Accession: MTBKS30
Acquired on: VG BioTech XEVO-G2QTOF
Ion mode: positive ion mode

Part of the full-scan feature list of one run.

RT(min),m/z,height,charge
0.27,97.966,6.0e1,-
0.28,141.960,4.2e1,-
0.31,141.954,3.9e1,-
0.36,141.959,3.6e1,-
1.81,121.064,1.2e3,1
1.81,93.069,8.5e1,-
1.83,77.037,8.4e1,-
2.15,605.232,9.5e2,-
2.18,164.041,7.6e1,-
2.21,163.039,5.4e2,-
2.41,163.039,8.8e2,-
2.43,135.044,8.9e1,-
2.55,188.034,2.4e2,-
2.67,163.038,1.4e3,-
2.67,355.103,6.0e2,-
2.85,708.195,5.8e1,-
2.86,163.040,6.7e2,-
2.86,709.191,3.5e2,1
2.87,157.048,1.6e2,-
2.87,111.045,1.2e2,-
2.87,355.097,1.0e2,-
2.88,447.114,9.5e2,-
2.88,691.184,3.6e2,-
2.89,448.109,1.1e2,-
3.07,117.033,3.8e2,-
3.08,163.039,1.1e4,1
3.08,145.028,1.2e3,1
3.08,135.043,7.4e2,-
3.08,355.102,6.9e2,-
3.09,107.050,9.1e1,-
3.12,89.039,1.5e2,-
3.46,147.115,8.9e1,-
3.47,207.138,6.2e2,1
3.47,95.085,5.8e2,-
3.47,149.096,4.0e2,-
3.47,107.086,1.5e2,-
3.48,123.081,4.0e2,-
3.48,161.132,1.8e2,-
3.48,135.119,7.1e1,-
3.48,119.084,6.9e1,-
3.49,189.126,1.3e2,-
3.49,85.065,1.3e2,-
3.49,109.062,4.4e1,-
3.49,137.094,4.2e1,-
3.50,91.051,3.7e1,-
3.75,611.167,4.6e2,-
3.76,611.151,3.8e2,-
3.88,648.213,3.1e3,-
3.89,649.216,4.8e3,-
3.89,122.029,1.8e2,-
4.26,449.109,3.2e2,-
4.50,361.101,1.2e2,-
4.51,632.200,1.1e2,-
4.52,509.179,5.2e2,-
4.53,648.211,2.0e3,1
4.53,630.199,9.3e2,-
4.53,491.171,2.5e2,-
4.54,122.027,1.5e2,-
4.61,651.223,9.3e1,-
4.62,632.217,4.3e1,-
4.65,630.181,2.3e2,-
4.66,648.205,8.3e2,-
4.66,630.204,6.2e2,-
4.66,631.220,2.0e2,-
4.66,509.188,7.0e2,-
4.66,650.212,2.2e2,-
4.66,155.084,5.6e1,-
4.67,511.201,1.6e2,-
4.67,491.174,1.4e2,-
4.67,493.181,5.4e1,-
4.78,630.211,5.4e1,-
4.79,510.185,6.8e2,-
4.79,528.197,4.5e2,-
4.79,482.191,1.6e2,-
4.80,649.218,4.1e3,1
4.80,499.199,1.5e2,-
4.80,473.166,7.9e1,-
4.80,123.030,4.5e1,-
4.80,509.186,5.3e2,-
4.80,492.179,1.7e2,-
4.80,511.173,9.1e1,-
4.80,500.214,6.8e1,-
4.80,648.144,5.4e1,-
4.81,527.173,9.1e1,-
4.81,147.079,5.4e1,-
4.81,465.153,5.0e1,-
4.87,648.213,6.0e3,-
4.87,122.026,8.8e2,-
4.87,527.190,7.4e2,-
4.87,481.187,3.9e2,-
4.87,491.163,1.6e2,-
4.87,485.185,1.2e2,-
4.87,511.184,6.4e1,-
4.88,630.216,1.1e2,-
4.89,464.181,7.2e1,-
4.90,528.196,4.6e2,-
4.90,631.219,1.1e2,-
5.03,509.182,5.4e2,-
5.06,527.192,4.6e2,1
5.06,510.182,1.9e2,-
5.20,465.183,4.5e1,-
5.24,451.170,1.9e2,-
5.24,494.194,1.7e2,-
5.25,511.193,3.9e2,-
5.27,493.188,5.0e2,1
5.27,159.079,8.5e1,-
5.29,591.155,1.3e3,-
5.45,481.196,1.5e2,-
5.48,625.158,4.3e2,-
5.48,491.165,1.0e2,-
5.48,500.213,3.7e1,-
5.50,527.193,2.1e2,-
5.50,509.192,1.4e2,-
5.52,626.175,1.2e2,-
5.52,627.158,6.2e1,-
5.53,499.193,1.2e2,-
5.53,626.150,6.8e1,-
5.60,201.054,2.1e2,-
5.67,493.190,1.1e2,-
5.70,491.171,1.7e2,-
5.81,483.201,2.1e3,1
5.81,145.099,6.9e1,-
5.81,429.155,6.0e1,-
5.82,175.113,3.9e1,-
5.83,465.189,2.3e2,-
5.87,485.213,1.1e2,-
6.31,423.283,1.4e2,-
6.61,171.077,6.4e1,-
6.64,493.189,1.3e3,1
6.64,145.065,1.7e2,-
6.64,475.184,1.5e2,-
6.65,493.175,3.6e2,-
6.66,135.080,7.7e1,-
6.66,161.097,4.3e1,-
6.67,159.077,6.3e1,-
7.70,512.187,1.4e2,-
7.71,1021.384,4.9e2,-
7.71,475.189,8.6e1,-
7.72,493.188,4.6e2,-
9.12,184.071,1.9e2,-
9.20,261.221,4.7e1,-
9.21,353.265,6.3e1,-
10.83,337.276,1.8e2,-
10.90,607.256,3.5e2,-
11.39,519.275,5.5e1,-
11.40,608.295,9.1e3,1
11.40,607.291,6.6e3,-
11.40,547.270,1.2e3,-
11.40,460.219,2.2e2,-
11.40,474.246,7.6e1,-
11.41,548.271,1.3e3,1
11.41,462.243,1.4e2,-
11.64,149.929,1.2e2,-
12.14,108.902,4.3e1,-
12.15,147.930,2.0e2,-
12.26,147.933,1.6e2,-
12.31,108.902,3.8e1,-
12.51,149.934,1.2e2,-
12.60,108.902,7.2e1,-
12.61,149.931,1.5e2,-
12.75,149.931,9.5e1,-
12.82,99.972,7.8e1,-
13.13,97.967,3.7e1,-
13.36,96.960,4.3e1,-
13.39,97.967,1.5e2,-
13.39,141.957,8.1e1,-
13.42,96.960,4.3e1,-
13.55,97.968,1.7e2,-
13.57,97.964,1.3e2,-
13.69,141.955,1.3e2,-
13.75,141.959,1.2e2,-
13.83,141.955,7.2e1,-
14.02,97.969,1.7e2,-
14.14,141.958,1.5e2,-
14.21,97.967,1.4e2,-
14.31,97.967,1.2e2,-
14.44,97.967,8.1e1,-
14.50,141.959,8.1e1,-
14.52,97.967,1.1e2,-
14.57,97.970,2.3e2,-
14.63,141.959,9.0e1,-
14.73,97.968,7.9e1,-
14.81,141.959,9.7e1,-
14.93,141.959,6.6e1,-
